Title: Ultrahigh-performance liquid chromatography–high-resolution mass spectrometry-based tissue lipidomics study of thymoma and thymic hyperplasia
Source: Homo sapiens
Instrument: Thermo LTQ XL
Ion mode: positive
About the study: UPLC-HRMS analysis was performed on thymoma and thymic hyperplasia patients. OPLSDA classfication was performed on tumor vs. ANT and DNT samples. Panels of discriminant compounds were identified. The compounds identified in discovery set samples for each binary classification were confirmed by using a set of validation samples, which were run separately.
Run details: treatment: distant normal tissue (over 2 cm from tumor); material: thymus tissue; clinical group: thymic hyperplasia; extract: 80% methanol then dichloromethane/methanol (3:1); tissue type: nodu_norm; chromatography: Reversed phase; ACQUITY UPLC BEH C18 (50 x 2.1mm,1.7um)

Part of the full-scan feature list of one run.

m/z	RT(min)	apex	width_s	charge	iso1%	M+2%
453.332	4.24	1.0e4	8	1	35	-
196.886	4.24	7.6e3	17	-	-	-
132.101	4.28	7.8e4	36	-	-	-
906.751	4.28	1.7e4	6	1	73	23
784.582	4.28	1.1e4	13	-	-	-
878.720	4.28	6.9e3	6	1	58	-
431.362	4.31	1.0e4	10	1	18	-
476.397	4.31	9.4e3	8	-	-	-
798.526	4.31	7.5e3	14	-	-	-
431.335	4.31	6.1e3	14	-	-	-
280.162	4.33	7.6e3	139	-	-	-
510.280	4.33	6.6e3	10	1	27	-
113.107	4.35	8.1e4	6	-	-	-
121.122	4.35	7.9e4	4	-	-	-
802.594	4.37	6.4e4	9	1	42	7
528.533	4.42	6.1e4	7	1	25	3
832.602	4.42	1.0e4	21	1	44	25
196.887	4.42	8.3e3	13	-	-	-
844.603	4.43	4.0e4	20	-	-	-
818.565	4.45	9.6e3	20	-	-	-
838.555	4.45	7.3e3	8	1	45	-
840.572	4.47	3.8e4	10	1	44	6
512.519	4.47	1.5e4	10	1	33	-
868.603	4.47	1.0e4	12	-	-	-
824.576	4.49	2.1e4	13	1	55	-
554.548	4.49	1.4e4	7	1	29	-
196.884	4.49	8.4e3	12	-	-	-
788.540	4.50	6.8e3	16	1	57	-
608.462	4.50	6.3e3	9	1	34	-
776.542	4.52	5.0e4	16	1	39	8
798.561	4.52	1.5e4	9	1	48	-
796.546	4.52	8.2e3	11	1	50	-
113.107	4.56	8.3e4	14	-	-	-
843.655	4.56	2.9e4	14	1	49	13
214.089	4.56	1.1e4	172	-	-	-
772.509	4.57	6.5e3	11	1	72	-
463.145	4.59	6.5e4	9	1	5	8
802.594	4.59	6.1e4	10	1	34	8
804.550	4.63	1.7e4	9	1	48	-
115.122	4.67	5.8e4	17	-	-	-
758.530	4.67	1.2e4	18	1	50	-
798.525	4.68	8.2e3	11	1	50	-
698.497	4.70	2.3e4	8	1	42	-
670.464	4.70	8.1e3	9	1	58	-
782.530	4.72	1.7e4	9	1	43	-
437.344	4.72	1.6e4	75	-	-	-
670.239	4.72	9.5e3	8	1	52	20
113.107	4.77	8.1e4	9	-	-	-
385.344	4.79	1.2e4	7	1	30	-
196.881	4.79	6.4e3	4	-	-	-
516.424	4.81	4.0e4	13	1	22	-
826.593	4.81	2.8e4	19	-	-	-
143.154	4.81	1.4e4	69	-	-	-
141.113	4.81	9.7e3	69	-	-	-
726.527	4.81	6.0e3	8	1	54	-
780.551	4.83	4.2e4	10	1	42	9
854.566	4.85	1.6e4	9	1	53	17
118.086	4.88	8.0e4	5	-	-	-
132.101	4.88	7.6e4	18	-	-	-
121.122	4.90	8.3e4	7	-	-	-
670.559	4.90	1.7e4	12	1	36	-
936.577	4.90	8.5e3	9	1	59	16
138.054	4.90	7.0e3	71	-	-	-
642.527	4.90	7.0e3	14	1	28	-
874.577	4.92	2.3e4	9	1	43	12
686.180	4.94	4.7e4	15	1	42	-
668.544	4.96	1.6e4	15	-	-	-
802.557	4.96	1.1e4	12	-	-	-
696.575	4.97	4.4e4	12	1	34	7
698.179	4.99	6.0e3	9	1	49	32
686.554	5.01	1.4e4	8	1	31	-
447.381	5.01	6.9e3	8	1	35	-
669.547	5.01	6.7e3	16	-	-	-
118.086	5.03	8.2e4	11	-	-	-
145.169	5.03	6.2e4	75	-	-	-
678.504	5.03	1.1e4	10	1	39	-
574.532	5.05	4.7e4	8	1	36	5
103.130	5.05	1.8e4	174	-	-	-
714.210	5.05	1.5e4	8	1	50	32
688.177	5.05	1.2e4	15	-	-	-
680.579	5.05	9.3e3	12	1	41	-
800.541	5.07	3.4e4	12	1	42	-
782.530	5.07	6.6e3	14	1	58	-
652.548	5.08	6.7e3	12	1	49	-
584.558	5.10	1.5e4	9	1	36	-
804.608	5.10	7.5e3	19	-	-	-
626.213	5.14	1.6e4	7	1	38	23
846.619	5.14	1.3e4	11	1	52	13
654.244	5.14	9.5e3	8	1	30	-
832.529	5.14	6.6e3	11	1	56	-
771.519	5.14	6.5e3	10	1	42	-
776.576	5.16	8.1e3	18	1	54	-
754.536	5.18	5.2e4	10	1	35	9
118.086	5.19	8.0e4	8	-	-	-
174.160	5.19	7.5e4	61	-	-	-
268.299	5.21	2.4e4	9	1	14	-
594.483	5.21	1.1e4	11	1	30	-
788.540	5.23	1.1e4	9	1	51	-
824.577	5.23	7.1e3	12	-	-	-
196.881	5.23	6.7e3	21	-	-	-
